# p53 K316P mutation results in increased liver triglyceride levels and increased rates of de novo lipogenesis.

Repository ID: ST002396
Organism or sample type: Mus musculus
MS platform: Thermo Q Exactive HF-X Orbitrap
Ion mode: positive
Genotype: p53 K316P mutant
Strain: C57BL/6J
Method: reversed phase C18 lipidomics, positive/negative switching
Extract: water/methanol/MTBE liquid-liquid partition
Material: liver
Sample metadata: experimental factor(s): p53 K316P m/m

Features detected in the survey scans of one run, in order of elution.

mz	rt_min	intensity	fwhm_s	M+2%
1774.1195	9.83	1.1e7	5	-
1671.1409	9.85	9.2e6	5	-
1627.0807	9.87	3.1e7	6	78
1653.0949	9.89	2.6e7	9	45
361.2736	9.89	4.3e6	5	-
818.6058	9.91	3.2e7	6	-
339.2892	9.91	1.3e7	5	-
330.2790	9.91	1.2e7	6	-
313.2735	9.91	1.1e7	6	-
1553.1331	9.91	1.1e7	6	-
1489.0486	9.91	7.9e6	6	-
1531.0578	9.91	7.7e6	5	-
1574.1157	9.93	3.2e7	6	-
1548.0976	9.93	2.7e7	6	-
788.5195	9.93	1.7e7	6	-
860.6160	9.93	1.6e7	5	-
1558.0790	9.93	1.2e7	5	61
762.5042	9.93	1.0e7	6	-
520.5091	9.93	8.8e6	5	-
1557.0725	9.93	6.6e6	6	-
1563.1198	9.93	5.9e6	14	-
1616.1640	9.95	2.8e7	6	-
682.5611	9.95	2.5e7	6	-
1578.0670	9.95	1.7e7	5	-
652.5378	9.95	1.6e7	10	-
1603.0770	9.95	1.1e7	6	-
1515.0605	9.95	9.8e6	5	-
1630.0905	9.95	9.3e6	7	-
615.4984	9.95	9.2e6	9	-
770.5687	9.95	6.4e6	6	-
649.5187	9.95	5.9e6	5	-
633.5270	9.95	4.6e6	12	-
1590.1463	9.97	1.6e7	9	-
607.5083	9.99	8.6e6	6	-
1624.0834	9.99	8.2e6	10	38
1514.0569	9.99	4.9e6	5	-
822.5410	10.01	5.0e6	11	-
1537.1957	10.03	2.6e7	5	44
778.5382	10.03	2.2e7	7	-
1456.0391	10.03	1.6e7	10	-
1464.0465	10.03	1.5e7	5	60
637.5192	10.03	1.2e7	7	-
1490.0604	10.03	1.1e7	6	67
385.2739	10.03	5.8e6	9	-
774.5443	10.05	2.5e7	7	-
1528.0526	10.05	2.2e7	6	48
738.5043	10.05	1.2e7	8	-
1474.0857	10.05	1.1e7	9	46
752.6074	10.05	7.6e6	6	-
1494.0555	10.05	5.0e6	5	-
1521.0771	10.05	3.7e6	8	-
1483.0579	10.08	3.4e7	10	-
513.5377	10.08	3.1e7	8	-
1554.0721	10.08	2.8e7	8	-
1553.1467	10.08	1.9e7	6	-
1538.1107	10.08	1.7e7	6	-
682.5399	10.08	1.5e7	8	-
337.2738	10.08	1.4e7	8	-
306.2793	10.08	1.1e7	6	-
886.6317	10.08	9.9e6	6	-
271.3127	10.08	9.8e6	6	-
665.5141	10.08	9.4e6	6	-
632.5260	10.08	4.6e6	7	-
272.3160	10.08	3.3e6	5	-
1562.1118	10.10	7.5e6	12	-
1531.0651	10.10	4.2e6	9	-
804.5516	10.10	3.2e6	10	-
704.5793	10.10	3.1e6	5	-
832.5846	10.12	2.1e7	16	-
814.5501	10.12	2.0e7	16	-
653.5493	10.12	1.5e7	7	-
692.5594	10.12	1.4e7	5	-
818.5681	10.12	8.8e6	6	-
1605.0849	10.12	7.0e6	5	-
846.6005	10.12	5.5e6	16	-
874.7850	10.12	3.0e6	5	-
820.6214	10.14	3.2e7	6	-
889.5807	10.14	2.8e7	6	-
906.6067	10.14	2.4e7	6	-
1532.0642	10.14	1.9e7	5	73
1655.1095	10.14	1.7e7	5	-
911.5612	10.14	1.3e7	5	-
1702.1201	10.14	8.3e6	5	-
1090.7595	10.14	5.1e6	25	-
848.6170	10.14	4.5e6	6	-
718.5735	10.16	1.4e7	5	-
1632.1980	10.18	3.0e7	9	-
641.5496	10.18	1.2e7	8	-
1690.1803	10.20	1.5e7	6	-
1626.1507	10.20	1.3e7	6	-
742.5737	10.20	1.1e7	6	-
834.1632	10.20	8.9e6	8	-
1640.1605	10.20	8.8e6	10	-
208.7748	10.20	6.0e6	6	-
1598.1120	10.20	5.9e6	6	-
791.5415	10.20	3.5e6	15	-
1616.1647	10.22	2.2e7	11	-
1624.1244	10.22	5.2e6	6	-
1666.1824	10.22	3.7e6	9	-
1091.7629	10.22	3.3e6	18	-
508.5819	10.24	5.5e6	6	-
1615.1473	10.24	3.7e6	9	-
1656.1979	10.24	3.3e6	8	-
1492.0713	10.26	2.4e7	7	-
1584.1349	10.26	2.3e7	5	49
570.5470	10.26	2.0e7	8	-
711.5657	10.26	2.0e7	8	-
364.2610	10.26	1.9e7	7	-
1588.1343	10.26	1.7e7	5	-
1466.0568	10.26	1.4e7	7	49
872.5581	10.26	1.4e7	13	25
1522.0856	10.26	8.0e6	7	-
886.6311	10.26	6.3e6	5	-
1536.0885	10.26	6.0e6	8	-
1581.0920	10.26	3.4e6	7	-
1448.0491	10.29	3.3e7	5	44
361.2737	10.29	2.6e7	8	-
1474.0649	10.29	2.4e7	5	53
1478.0589	10.29	2.3e7	5	46
776.5589	10.29	2.0e7	8	-
746.5111	10.29	1.9e7	7	-
609.5248	10.29	1.8e7	9	-
1534.1211	10.29	1.5e7	5	-
1504.0734	10.29	1.1e7	5	51
1500.0847	10.29	1.0e7	5	-
1580.2013	10.29	9.7e6	5	-
266.2843	10.29	7.8e6	7	-
484.2826	10.29	6.4e6	5	-
1490.0576	10.29	5.9e6	7	-
639.5338	10.29	5.3e6	5	-
780.6321	10.29	5.2e6	7	-
1482.0858	10.29	5.1e6	5	-
390.2769	10.29	4.9e6	5	-
387.2897	10.29	4.9e6	7	-
589.5183	10.29	4.5e6	10	-
1455.8776	10.29	3.7e6	7	-
279.0934	10.29	3.0e6	17	-
242.2842	10.31	2.9e7	24	-
780.5535	10.31	2.0e7	9	-
788.5450	10.31	6.8e6	14	-
864.6402	10.31	6.5e6	6	-
730.5394	10.31	6.0e6	12	-
1565.1346	10.31	4.8e6	8	-
733.5540	10.31	3.4e6	5	-
874.7835	10.31	3.3e6	9	-
1184.8394	10.31	3.3e6	18	-
240.2321	10.31	2.9e6	5	-
563.5036	10.31	2.8e6	5	-
338.3417	10.31	1.9e6	5	-
658.5410	10.33	3.3e7	6	-
551.3287	10.33	3.3e7	6	-
820.5839	10.33	3.3e7	6	-
641.5143	10.33	3.0e7	6	-
495.2660	10.33	2.5e7	6	-
655.5662	10.33	2.3e7	6	-
858.5917	10.33	1.5e7	14	-
680.4789	10.33	1.5e7	5	-
723.5112	10.33	1.4e7	5	-
667.5294	10.33	1.2e7	5	-
623.5042	10.33	1.0e7	8	-
684.5557	10.33	1.0e7	5	-
587.4649	10.33	9.2e6	5	-
368.4252	10.33	6.9e6	8	-
838.5589	10.33	5.9e6	6	-
547.4721	10.35	2.3e7	6	-
756.5491	10.35	2.2e7	10	-
824.6149	10.35	1.9e7	6	-
582.5095	10.35	1.3e7	4	-
1517.0663	10.35	8.2e6	4	-
753.5600	10.35	8.0e6	8	-
1484.1010	10.35	4.9e6	5	-
1654.1796	10.35	3.0e6	5	-
573.4879	10.37	3.2e7	5	-
1569.1693	10.37	3.1e7	13	-
677.5497	10.37	2.7e7	6	-
1518.1574	10.37	2.2e7	5	-
608.5250	10.37	2.1e7	5	-
311.2579	10.37	1.6e7	6	-
1558.1795	10.37	1.5e7	4	-
1532.1641	10.37	9.7e6	9	-
591.4986	10.37	9.1e6	5	-
778.5714	10.37	4.7e6	6	-
1628.1630	10.39	2.1e7	6	-
1609.2002	10.39	1.1e7	6	-
1630.1793	10.39	1.1e7	5	-
218.6879	10.46	1.2e7	19	-
496.3400	10.48	4.3e6	10	-
770.6047	10.50	7.9e6	8	-
796.6224	10.50	4.4e6	5	-
1625.2213	10.52	2.9e7	10	-
783.6378	10.52	1.9e7	6	-
655.5667	10.52	1.6e7	5	-
550.6286	10.52	1.4e7	11	-
757.6219	10.54	1.1e7	13	-
824.5559	10.54	9.4e6	5	-
797.5897	10.54	9.0e6	5	-
1634.2149	10.57	1.3e7	5	-
524.3716	10.57	7.6e6	19	-
226.1203	10.57	2.7e6	8	-
1504.1309	10.61	1.2e7	9	-
